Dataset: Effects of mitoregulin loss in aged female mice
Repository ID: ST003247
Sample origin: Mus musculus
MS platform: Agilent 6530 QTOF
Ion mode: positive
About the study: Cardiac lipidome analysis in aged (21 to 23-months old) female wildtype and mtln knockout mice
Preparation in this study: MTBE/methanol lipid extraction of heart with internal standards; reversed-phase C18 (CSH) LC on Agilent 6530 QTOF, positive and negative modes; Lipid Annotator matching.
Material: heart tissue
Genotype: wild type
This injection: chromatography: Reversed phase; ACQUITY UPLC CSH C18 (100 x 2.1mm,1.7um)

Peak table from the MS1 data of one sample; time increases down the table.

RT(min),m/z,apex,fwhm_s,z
13.34,969.720,1.9e4,18,1
13.34,1447.021,1.2e4,9,1
13.34,1448.024,1.1e4,9,1
13.36,943.707,2.5e4,10,1
13.36,978.838,2.4e4,6,1
13.36,369.351,5.6e3,8,1
13.36,1456.010,3.2e3,11,1
13.37,1473.040,1.1e4,9,1
13.37,1456.025,3.3e3,6,1
13.37,938.800,2.3e3,6,-
13.38,945.721,7.5e3,9,-
13.38,1021.739,2.0e3,12,-
13.39,1082.900,5.5e3,21,1
13.39,1010.867,3.0e3,5,-
13.39,963.808,2.4e3,11,-
13.39,939.762,2.0e3,12,-
13.40,825.690,1.4e4,10,1
13.40,977.799,1.0e4,6,-
13.40,1068.886,8.0e3,10,1
13.40,1003.770,6.3e3,10,-
13.40,941.807,4.4e3,6,-
13.40,841.662,3.3e3,10,1
13.40,1050.837,2.2e3,16,1
13.42,960.794,1.5e4,7,1
13.42,850.757,9.4e3,6,-
13.42,1499.043,3.5e3,9,1
13.42,1654.390,3.1e3,5,1
13.44,867.676,1.5e4,6,1
13.44,1024.822,1.5e4,20,1
13.44,868.676,8.5e3,5,1
13.44,1680.400,8.2e3,6,1
13.44,888.783,2.6e3,6,-
13.44,835.730,1.8e3,9,1
13.45,979.786,6.7e3,5,-
13.45,1058.893,6.1e3,12,1
13.45,1046.888,2.7e3,11,1
13.46,893.697,2.5e4,9,1
13.47,861.750,2.8e3,9,-
13.47,987.801,2.1e3,23,-
13.49,893.687,2.8e4,10,1
13.50,196.125,1.9e3,9,-
13.51,914.800,5.6e3,10,1
13.51,855.739,2.2e3,9,1
13.52,1068.872,3.3e3,8,-
13.52,356.352,2.5e3,41,-
13.52,1040.787,2.3e3,9,1
13.53,920.714,2.4e4,6,1
13.53,913.787,4.9e3,7,-
13.53,792.614,3.4e3,4,2
13.55,985.876,2.5e4,6,1
13.55,940.818,9.0e3,11,1
13.55,939.808,6.5e3,9,-
13.55,881.755,4.1e3,5,-
13.55,1066.804,3.9e3,6,1
13.55,330.332,2.6e3,17,-
13.56,194.117,3.2e3,24,-
13.57,288.290,1.7e4,8,1
13.57,330.337,2.7e3,7,-
13.58,1003.822,4.1e3,4,-
13.58,317.324,2.1e3,9,-
13.59,911.785,1.2e4,11,-
13.59,256.176,4.3e3,8,-
13.60,917.699,5.9e3,6,1
13.60,808.737,5.6e3,8,1
13.60,1070.902,3.5e3,16,1
13.62,978.846,2.4e4,4,1
13.62,963.814,7.3e3,11,1
13.62,1084.924,2.2e3,5,1
13.64,943.715,2.1e4,7,1
13.64,1005.860,1.2e4,8,-
13.64,938.805,6.9e3,6,-
13.64,651.035,6.5e3,4,2
13.64,1301.053,2.7e3,7,1
13.65,369.351,2.5e4,7,1
13.65,1010.894,1.7e4,9,-
13.68,1024.820,6.3e3,7,-
13.68,919.831,4.3e3,5,-
13.68,1022.877,4.1e3,5,-
13.69,1044.889,1.3e4,11,1
13.69,905.765,1.1e4,11,-
13.69,1058.902,9.4e3,11,1
13.69,1030.872,5.1e3,10,1
13.69,837.740,2.4e3,10,-
13.69,839.705,2.3e3,7,-
13.69,391.279,2.3e3,5,-
13.69,1021.737,2.3e3,5,-
13.70,969.723,2.5e4,6,1
13.70,932.824,7.0e3,5,-
13.70,1423.027,5.8e3,7,1
13.72,979.781,1.2e4,4,-
13.72,865.718,8.4e3,6,1
13.72,834.602,3.2e3,39,-
13.72,988.823,2.3e3,4,1
13.72,1449.035,2.1e3,6,1
13.72,1084.911,1.8e3,11,-
13.73,998.807,1.7e4,8,-
13.73,891.738,1.0e4,6,1
13.73,317.143,9.9e3,13,1
13.73,261.130,5.5e3,16,-
13.73,906.781,4.5e3,9,-
13.73,331.159,4.3e3,14,1
13.73,1090.870,3.1e3,6,1
13.73,648.454,2.8e3,8,1
13.73,239.221,2.3e3,12,-
13.73,909.727,2.1e3,6,-
13.75,478.388,2.8e3,21,-
13.76,303.128,7.4e3,14,-
13.76,770.738,2.9e3,7,-
13.78,509.444,6.6e3,6,2
13.78,388.253,1.9e3,13,-
13.79,1017.880,1.3e4,4,-
13.79,972.755,1.2e4,10,1
13.79,943.851,1.1e4,6,-
13.79,920.731,6.6e3,6,1
13.79,917.772,3.0e3,6,-
13.79,1012.882,1.9e3,7,-
13.81,945.734,2.4e4,6,1
13.81,980.860,1.7e4,7,-
13.81,981.850,1.1e4,9,-
13.81,985.888,3.8e3,6,-
13.82,997.751,3.8e3,10,-
13.84,834.757,2.8e4,6,-
13.84,885.862,9.1e3,7,-
13.84,1046.913,7.8e3,10,1
13.84,857.830,6.2e3,6,1
13.84,1060.927,5.2e3,9,1
13.84,1050.852,2.3e3,6,1
13.84,1646.519,2.3e3,5,1
13.85,866.819,1.3e4,6,1
13.85,833.803,4.5e3,6,-
13.85,1641.520,2.4e3,5,-
13.85,1024.847,2.3e3,9,-
13.85,801.694,2.1e3,7,1
13.87,910.790,1.9e4,7,1
13.87,1026.853,1.2e4,9,1
13.87,1639.477,3.0e3,4,1
13.87,801.701,2.3e3,7,1
13.87,990.875,2.2e3,4,-
13.87,1634.496,2.0e3,4,1
13.88,827.716,1.7e4,5,-
13.88,962.822,1.7e4,6,1
13.88,1665.495,4.8e3,5,1
13.88,843.689,4.3e3,6,1
13.88,1661.524,2.9e3,5,1
13.88,941.793,2.3e3,6,-
13.89,1658.455,4.7e3,4,1
13.89,1660.494,3.7e3,5,-
13.89,1691.512,2.8e3,5,1
13.89,837.759,2.3e3,7,1
13.89,1653.496,2.0e3,5,1
13.89,856.761,1.9e3,10,-
13.90,869.705,1.4e4,6,1
13.90,1684.471,1.0e4,5,1
13.90,989.846,1.9e3,10,-
13.91,1001.840,2.2e4,11,-
13.91,1679.514,4.0e3,5,1
13.94,895.722,2.5e4,9,1
13.94,369.353,5.4e3,10,1
13.94,666.623,2.6e3,9,1
13.94,891.813,2.1e3,7,-
13.96,1042.816,3.0e3,8,1
13.97,857.769,3.0e3,7,1
13.97,601.522,1.9e3,9,-
13.98,903.486,4.9e3,7,-
14.00,883.782,4.2e3,14,1
14.01,941.833,6.2e3,9,-
14.01,1068.830,2.9e3,8,1
14.01,187.060,2.4e3,12,-
14.02,1068.836,3.3e3,8,1
14.02,300.145,1.9e3,72,-
14.03,988.899,4.0e3,9,-
14.07,908.807,2.0e4,7,1
14.08,938.822,2.0e4,10,1
14.09,913.810,8.1e3,11,-
14.10,856.778,2.2e3,8,-
14.11,947.753,1.2e4,15,-
14.11,810.758,7.5e3,7,1
14.13,930.786,2.2e4,5,-
14.13,945.739,9.0e3,6,-
14.13,1046.915,7.7e3,9,1
14.13,966.848,3.9e3,14,-
14.14,1006.883,8.1e3,8,1
14.14,1060.930,5.5e3,10,1
14.14,921.858,5.1e3,5,-
14.14,1032.897,4.0e3,9,1
14.15,971.753,2.2e4,6,1
14.15,880.771,1.4e4,7,1
14.15,948.878,4.9e3,5,-
14.15,1092.899,2.8e3,7,1
14.15,992.873,2.7e3,11,-
14.16,907.800,1.8e4,6,-
14.16,841.730,2.7e3,8,1
14.17,1002.854,2.5e4,12,1
14.17,933.849,1.7e4,9,1
14.17,1002.001,2.4e3,4,-
14.17,1072.928,2.0e3,11,1
14.19,867.745,8.7e3,8,1
14.19,912.787,3.2e3,4,-
14.19,1016.024,2.3e3,6,1
14.20,911.751,3.5e3,6,-
